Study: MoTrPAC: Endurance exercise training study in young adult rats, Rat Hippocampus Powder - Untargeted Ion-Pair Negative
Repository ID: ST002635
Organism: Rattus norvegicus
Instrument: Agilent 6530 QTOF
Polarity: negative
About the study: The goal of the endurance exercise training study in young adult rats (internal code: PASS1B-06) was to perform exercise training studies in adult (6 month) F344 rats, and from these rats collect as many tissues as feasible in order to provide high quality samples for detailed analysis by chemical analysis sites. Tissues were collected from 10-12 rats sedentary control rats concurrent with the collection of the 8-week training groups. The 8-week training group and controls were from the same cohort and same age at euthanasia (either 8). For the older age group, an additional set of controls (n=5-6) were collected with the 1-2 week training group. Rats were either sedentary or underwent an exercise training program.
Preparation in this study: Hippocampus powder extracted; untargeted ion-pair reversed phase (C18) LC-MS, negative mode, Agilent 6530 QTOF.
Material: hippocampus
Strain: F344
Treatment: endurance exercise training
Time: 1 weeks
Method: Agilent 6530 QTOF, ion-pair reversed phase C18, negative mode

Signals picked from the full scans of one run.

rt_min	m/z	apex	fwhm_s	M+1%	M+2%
1.13	942.926	2.8e3	4	-	-
1.13	1081.424	2.8e3	5	-	-
1.13	1155.440	2.8e3	7	-	-
1.13	748.899	2.8e3	5	-	-
1.13	1179.403	2.7e3	4	-	-
1.13	1130.416	2.7e3	5	-	-
1.13	998.913	2.7e3	4	-	-
1.13	966.959	2.5e3	5	91	-
1.13	568.045	2.4e3	7	-	-
1.13	993.050	2.3e3	9	-	-
1.13	783.061	2.2e3	5	-	-
1.13	881.044	2.2e3	7	-	-
1.13	979.021	2.2e3	7	-	-
1.13	852.924	1.6e3	7	-	-
1.15	846.018	4.0e3	9	-	-
1.15	469.058	3.3e3	7	-	-
1.15	486.037	3.1e3	7	-	-
1.15	749.030	2.8e3	7	-	-
1.15	946.994	2.8e3	7	-	-
1.15	1041.416	2.7e3	5	-	-
1.15	813.052	2.3e3	6	-	-
1.15	1096.894	2.3e3	9	-	-
1.15	685.080	1.9e3	7	-	-
1.23	316.116	3.1e3	4	-	-
1.23	573.219	3.0e3	3	-	-
1.23	242.080	2.7e3	4	-	-
1.23	127.051	1.9e3	8	-	-
1.25	653.121	3.0e3	5	-	-
1.25	286.978	2.7e3	5	-	-
1.25	891.236	1.9e3	4	-	-
1.26	410.128	4.2e3	4	-	-
1.26	459.141	3.5e3	5	-	-
1.26	596.163	2.4e3	5	-	-
1.26	537.007	1.7e3	5	-	-
1.26	918.262	1.6e3	3	-	-
1.28	364.093	2.4e3	7	-	-
1.28	394.106	1.3e3	5	-	-
1.30	1156.404	3.2e3	3	-	-
1.30	727.235	3.1e3	6	-	-
1.30	666.210	1.2e3	5	-	-
1.30	993.307	1.2e3	6	-	-
1.31	513.162	4.0e3	5	-	-
1.31	466.124	3.3e3	8	-	-
1.31	470.134	2.4e3	5	-	-
1.31	988.355	1.9e3	3	-	-
1.31	857.284	1.9e3	3	-	-
1.31	863.342	1.9e3	4	-	-
1.31	664.304	1.5e3	4	-	-
1.31	1125.481	1.4e3	4	-	-
1.33	519.219	2.2e3	5	-	-
1.33	1193.617	2.0e3	4	-	-
1.33	800.411	1.9e3	4	-	-
1.33	628.178	1.6e3	5	-	-
1.33	487.178	1.3e3	9	-	-
1.33	476.187	1.3e3	4	-	-
1.33	869.396	1.3e3	4	-	-
1.35	407.200	2.4e3	4	-	-
1.35	276.131	2.1e3	4	-	-
1.35	669.338	2.0e3	5	-	-
1.35	664.213	1.7e3	6	61	-
1.35	472.179	1.5e3	5	-	-
1.35	801.338	1.4e3	4	-	-
1.35	669.205	1.0e3	10	-	-
1.36	589.262	3.8e3	4	43	-
1.36	464.247	3.4e3	4	-	-
1.36	452.138	3.1e3	4	-	-
1.36	1045.010	2.6e3	8	-	-
1.36	277.060	2.2e3	7	-	-
1.36	1079.451	2.1e3	6	54	-
1.36	796.282	1.9e3	4	-	-
1.36	670.267	1.7e3	5	-	-
1.36	333.179	1.7e3	4	-	-
1.36	686.240	1.6e3	4	-	-
1.36	430.152	1.3e3	5	-	-
1.36	539.199	1.3e3	6	-	-
1.38	283.114	2.0e3	8	-	-
1.38	169.063	1.4e3	4	-	-
1.40	307.073	4.6e3	4	-	-
1.40	627.263	2.6e3	4	-	-
1.40	555.202	1.0e3	4	-	-
1.41	265.027	4.6e3	4	-	-
1.41	716.285	3.8e3	4	-	-
1.41	768.283	3.7e3	4	-	-
1.41	448.092	3.6e3	3	-	-
1.41	454.146	3.5e3	5	-	-
1.41	543.170	3.3e3	3	-	-
1.41	857.302	2.9e3	4	-	-
1.41	900.351	1.4e3	4	-	-
1.41	196.029	1.0e3	9	-	-
1.43	867.253	4.5e3	4	-	-
1.43	909.302	3.9e3	4	37	-
1.43	637.214	3.8e3	5	-	-
1.43	553.120	3.7e3	5	-	-
1.43	694.139	2.9e3	5	-	-
1.43	1008.272	2.9e3	4	-	-
1.43	1050.320	2.8e3	5	-	-
1.43	506.144	2.3e3	11	-	-
1.43	177.034	2.1e3	8	-	-
1.43	242.080	1.9e3	11	-	-
1.43	1046.224	1.8e3	4	-	-
1.43	825.209	1.8e3	6	-	-
1.43	1191.337	1.8e3	4	-	-
1.43	879.283	1.6e3	6	-	-
1.43	847.190	1.5e3	7	-	-
1.43	566.162	1.4e3	6	-	-
1.43	1171.275	1.4e3	6	-	-
1.43	820.278	1.3e3	6	-	-
1.43	575.100	1.2e3	4	-	-
1.43	397.115	1.1e3	7	-	-
1.43	871.149	1.1e3	7	-	-
1.43	565.150	9.6e2	4	-	-
1.45	919.251	4.5e3	5	31	-
1.45	422.050	4.5e3	5	-	-
1.45	835.157	4.0e3	5	28	-
1.45	1018.222	3.9e3	6	27	-
1.45	1060.271	3.2e3	5	37	-
1.45	617.147	2.8e3	5	-	-
1.45	758.169	2.6e3	5	-	-
1.45	915.157	2.4e3	4	-	-
1.45	889.236	2.3e3	4	40	-
1.45	1159.241	2.1e3	5	-	-
1.45	1030.255	2.0e3	5	43	-
1.45	976.175	2.0e3	4	-	-
1.45	1149.291	2.0e3	4	-	-
1.45	1139.177	1.7e3	6	-	-
1.45	774.139	1.7e3	6	-	-
1.45	732.091	1.6e3	4	-	-
1.45	873.109	1.6e3	5	-	-
1.45	1014.129	1.6e3	5	-	-
1.45	633.124	1.4e3	5	-	-
1.45	961.296	1.3e3	5	-	-
1.45	1117.196	1.3e3	5	-	-
1.45	293.063	1.2e3	6	-	-
1.45	1155.146	1.2e3	7	-	-
1.45	931.284	1.1e3	4	-	-
1.45	1072.299	1.1e3	4	-	-
1.45	1020.137	1.1e3	9	-	-
1.45	434.083	9.9e2	4	-	-
1.46	899.185	3.7e3	7	-	-
1.46	1040.206	3.1e3	5	-	-
1.46	1181.225	2.1e3	5	43	-
1.46	318.987	2.0e3	18	-	-
1.46	998.159	1.9e3	5	-	-
1.46	857.138	1.8e3	6	-	-
1.46	941.232	1.6e3	6	-	-
1.46	1082.253	1.6e3	6	-	-
1.46	1078.159	1.4e3	5	-	-
1.46	1062.187	1.4e3	5	-	-
1.46	789.185	1.3e3	13	-	-
1.46	1098.220	1.2e3	5	-	-
1.46	1036.110	1.1e3	6	-	-
1.46	796.118	1.1e3	5	-	-
1.46	754.073	9.6e2	6	-	-
1.48	1056.176	2.1e3	7	-	-
1.48	1197.196	1.9e3	6	-	-
1.48	937.141	1.6e3	5	-	-
1.48	921.169	1.1e3	11	-	-
1.48	243.062	1.0e3	8	-	-
1.50	1070.219	4.6e3	9	26	20
1.50	726.070	3.9e3	15	-	-
1.50	810.164	2.6e3	11	-	-
1.50	1112.266	1.9e3	8	42	-
1.50	1108.171	1.8e3	12	-	-
1.50	830.229	1.4e3	9	-	-
1.50	628.099	1.1e3	10	-	-
1.50	901.026	1.1e3	16	-	-
1.50	116.073	1.1e3	8	-	-
1.50	973.166	1.1e3	10	-	-
1.50	332.039	9.8e2	7	-	-
1.50	1007.105	9.7e2	13	-	-
1.50	1134.249	9.6e2	8	-	-
1.51	647.163	4.5e3	11	22	-
1.51	951.184	3.0e3	9	30	-
1.51	314.028	2.7e3	12	-	-
1.51	1072.136	2.7e3	14	39	-
1.51	1092.202	2.4e3	11	-	-
1.51	486.079	2.2e3	11	-	-
1.51	967.152	2.1e3	10	-	-
1.51	239.937	2.0e3	16	-	-
1.51	971.247	1.9e3	10	-	-
1.51	1130.153	1.4e3	13	-	-
1.51	1126.142	1.4e3	7	-	-
1.51	649.080	1.4e3	15	-	-
1.51	669.146	1.3e3	11	-	-
1.51	802.057	1.2e3	15	-	-
1.51	989.134	1.1e3	10	-	-
1.51	826.136	1.1e3	15	-	-
1.51	173.009	1.1e3	14	-	-
1.51	689.206	1.1e3	10	-	-
1.51	1094.119	1.1e3	13	-	-
1.53	925.106	4.1e3	11	23	-
1.53	784.088	3.5e3	15	-	-
1.53	643.068	2.8e3	15	-	-
1.53	947.088	2.5e3	15	28	20
1.53	174.041	2.2e3	13	-	-
1.53	222.015	1.2e3	18	-	-
1.53	1114.186	1.2e3	11	-	-
1.53	1128.133	1.0e3	11	-	-
1.53	562.071	1.0e3	11	-	-
1.55	627.098	4.6e3	15	-	-
1.55	1169.192	3.9e3	12	39	21
1.55	1066.124	2.7e3	14	-	-
1.55	943.074	1.5e3	13	-	-
1.55	1009.104	1.0e3	14	-	-
1.56	1191.173	4.3e3	12	28	17
1.56	746.134	3.6e3	12	-	-
1.56	806.070	2.3e3	15	23	-
1.56	923.009	1.5e3	15	-	-
1.56	1106.077	1.4e3	13	46	-
1.56	1148.123	9.6e2	13	-	-
1.58	585.051	4.3e3	16	-	-
1.58	1149.127	4.1e3	12	25	-
1.58	460.004	3.9e3	17	-	-
1.58	867.089	3.9e3	13	26	-
1.58	764.023	2.6e3	13	21	-
1.58	931.117	2.3e3	15	-	-
1.58	969.069	1.2e3	8	-	-
1.58	769.120	1.1e3	13	-	-
1.58	1104.073	1.1e3	15	-	-
1.58	963.059	9.7e2	15	-	-
1.60	1008.107	3.5e3	13	-	-
1.60	986.125	3.4e3	12	32	-
1.60	1127.144	2.9e3	12	-	-
1.60	883.060	2.9e3	13	30	18
1.60	742.040	2.8e3	14	23	-
1.60	1024.077	2.6e3	13	29	-
1.60	1165.096	2.1e3	11	-	-
1.60	563.070	2.1e3	14	-	-
1.60	1084.091	1.2e3	12	-	-
1.61	1046.059	2.6e3	15	31	22
1.61	1171.106	2.5e3	11	-	-
1.61	889.071	2.2e3	15	28	-
1.61	1068.042	1.9e3	12	27	-
1.61	927.023	1.9e3	15	-	-
1.61	790.099	1.8e3	16	-	-
1.61	1110.090	1.6e3	16	-	-
1.61	1126.063	1.1e3	14	-	-
1.61	1042.043	1.0e3	12	-	-
1.61	1064.026	1.0e3	13	-	-
1.61	618.990	1.0e3	15	-	-
1.63	601.022	3.5e3	17	-	-
1.63	1088.106	3.4e3	13	22	-
1.63	623.003	3.1e3	11	-	-
1.63	748.051	2.8e3	13	-	-
1.63	1187.078	2.5e3	12	-	-
1.63	846.108	1.4e3	15	52	-
1.63	969.073	1.3e3	11	-	-
1.63	1193.091	1.2e3	15	-	-
1.63	965.056	1.2e3	15	-	-
1.63	801.975	1.1e3	15	-	-
1.63	1148.039	1.0e3	12	-	-
1.65	905.041	2.5e3	14	-	-
1.65	1030.090	2.1e3	15	-	-
1.65	466.014	1.9e3	13	-	-
1.65	786.004	1.8e3	14	-	-
1.65	1144.029	1.3e3	16	38	-
1.65	1084.010	1.3e3	12	-	-
1.65	640.971	1.2e3	12	-	-
1.65	911.054	1.1e3	16	-	-
1.65	921.010	1.1e3	13	-	-
1.65	1052.071	1.0e3	16	-	-
1.65	1126.052	1.0e3	14	-	-
1.65	942.993	9.8e2	16	-	-
1.66	1155.974	4.5e3	5	19	-
1.66	383.098	3.2e3	9	-	-
1.66	805.985	2.6e3	6	-	-
1.66	966.002	2.1e3	4	-	-
1.66	607.033	2.1e3	15	-	-
1.66	1079.939	1.8e3	5	-	-
1.66	1166.994	1.5e3	8	-	-
1.66	770.035	1.2e3	19	-	-
1.66	987.041	1.1e3	13	-	-
1.66	949.005	1.0e3	10	-	-
1.66	1164.002	9.7e2	12	-	-
1.68	481.988	1.4e3	20	-	-
1.68	1090.025	1.4e3	9	-	-
1.68	477.970	9.9e2	18	-	-
1.70	1161.908	1.3e3	6	-	-
1.70	644.985	1.2e3	30	-	-
1.70	807.987	1.0e3	17	-	-
1.70	1112.010	9.9e2	7	-	-
1.70	503.964	9.6e2	5	-	-
1.71	243.062	2.5e3	9	-	-
1.71	319.983	1.6e3	12	-	-
1.75	111.020	2.7e3	9	-	-
1.76	145.062	1.1e3	16	-	-
1.78	148.044	2.7e3	8	-	-
1.78	469.032	1.1e3	7	-	-
1.79	375.134	1.4e3	7	-	-
1.79	476.057	1.2e3	7	-	-
1.79	194.906	1.2e3	25	-	-
1.79	490.014	1.1e3	10	-	-
1.79	173.011	1.0e3	8	-	-
1.81	230.047	4.1e3	5	-	-
1.81	319.077	2.4e3	6	-	-
1.81	388.037	1.4e3	12	-	-
1.81	306.033	1.3e3	9	-	-
1.81	59.015	1.3e3	27	-	-
1.81	477.065	1.3e3	7	-	-
1.81	233.022	1.2e3	8	-	-
1.81	495.038	9.7e2	7	-	-
1.83	491.016	1.6e3	8	-	-
1.83	299.007	1.2e3	33	-	-
1.83	464.022	1.0e3	9	-	-
1.84	565.993	1.4e3	15	-	-
1.84	570.014	1.2e3	12	-	-
1.84	61.989	1.1e3	11	-	-
1.84	552.041	1.1e3	12	-	-
1.84	581.974	1.0e3	7	-	-
1.86	470.039	1.7e3	10	-	-
1.86	478.986	1.0e3	9	-	-
1.88	141.017	2.9e3	10	-	-
1.88	217.004	2.2e3	23	-	-
1.88	488.013	1.4e3	7	-	-
1.88	146.966	1.1e3	12	-	-
1.88	143.991	1.1e3	13	-	-
1.89	463.013	2.1e3	22	-	-
1.89	381.010	1.8e3	18	-	-
1.89	234.977	1.4e3	12	-	-
1.89	516.954	1.1e3	19	-	-
1.89	702.997	9.8e2	12	-	-
1.91	556.972	2.0e3	24	-	-
1.91	476.964	1.3e3	15	-	-
1.93	374.992	1.9e3	13	-	-
1.93	538.996	1.6e3	8	-	-
1.93	498.981	1.6e3	5	-	-
1.93	720.973	1.0e3	14	-	-
1.96	608.922	1.1e3	9	-	-
1.98	375.052	1.2e3	9	-	-
1.98	674.936	1.1e3	11	-	-
1.98	482.984	1.1e3	13	-	-
1.99	621.004	1.7e3	14	-	-
1.99	250.973	1.3e3	10	-	-
1.99	492.960	1.2e3	10	-	-
1.99	456.995	1.1e3	13	-	-
1.99	403.022	9.7e2	11	-	-
2.01	474.969	2.0e3	24	-	-
2.01	496.981	1.5e3	9	-	-
2.01	510.935	1.3e3	11	-	-
2.01	545.015	1.3e3	22	-	-
2.01	92.026	1.0e3	10	-	-
2.03	397.006	4.3e3	9	-	-
2.03	234.959	3.6e3	8	-	-
2.03	293.052	3.1e3	8	-	-
2.03	321.019	2.4e3	11	-	-
2.03	414.978	2.0e3	9	-	-
2.03	479.009	1.9e3	9	-	-
2.03	473.020	1.5e3	7	-	-
2.03	220.009	1.5e3	12	-	-
2.03	332.975	1.5e3	5	-	-
2.03	408.992	1.2e3	8	-	-
2.03	514.974	1.2e3	7	-	-
2.03	315.003	1.2e3	11	-	-
2.03	430.972	1.1e3	9	-	-
2.03	1079.937	1.1e3	8	-	-
2.03	416.974	1.0e3	9	-	-
2.04	451.041	2.1e3	8	-	-
2.04	533.046	1.6e3	8	-	-
2.04	580.987	1.2e3	22	-	-
2.04	401.986	9.8e2	25	-	-
2.04	485.019	9.6e2	10	-	-
2.06	490.964	2.0e3	11	-	-
2.06	375.020	1.4e3	8	-	-
2.06	558.969	1.4e3	13	-	-
2.06	680.965	1.1e3	10	-	-
2.06	594.943	1.1e3	12	-	-
2.06	588.963	1.0e3	5	-	-
2.08	480.985	1.9e3	24	-	-
2.08	983.001	1.4e3	25	55	-
2.08	638.974	1.4e3	20	-	-
2.11	562.988	1.2e3	23	-	-
2.14	442.042	1.1e3	6	-	-
2.14	338.086	1.0e3	5	-	-
2.16	420.057	1.6e3	13	-	-
2.16	497.151	1.2e3	11	-	-
2.18	180.067	3.7e3	8	-	-
2.18	236.004	2.2e3	9	-	-
2.18	333.143	2.0e3	6	-	-
2.18	152.031	1.4e3	19	-	-
2.18	694.197	1.2e3	5	-	-
2.18	405.105	1.0e3	6	-	-
2.19	325.042	2.1e3	8	-	-
2.19	114.935	1.9e3	9	-	-
2.19	250.952	1.9e3	10	-	-
2.19	486.222	1.5e3	6	-	-
2.19	409.130	1.5e3	8	-	-
2.19	480.202	1.4e3	9	-	-
2.19	507.153	1.2e3	5	-	-
2.21	470.057	1.8e3	24	-	-
2.21	562.207	1.4e3	10	-	-
2.21	415.149	1.4e3	8	-	-
2.21	594.231	1.3e3	4	-	-
2.21	644.208	1.1e3	8	-	-
2.21	509.102	1.0e3	9	-	-
2.23	541.133	2.6e3	13	-	-
2.23	530.186	1.6e3	7	-	-
2.23	458.102	1.4e3	12	-	-
2.23	436.243	1.3e3	4	-	-
2.23	568.224	1.2e3	4	-	-
2.23	573.136	1.2e3	11	-	-
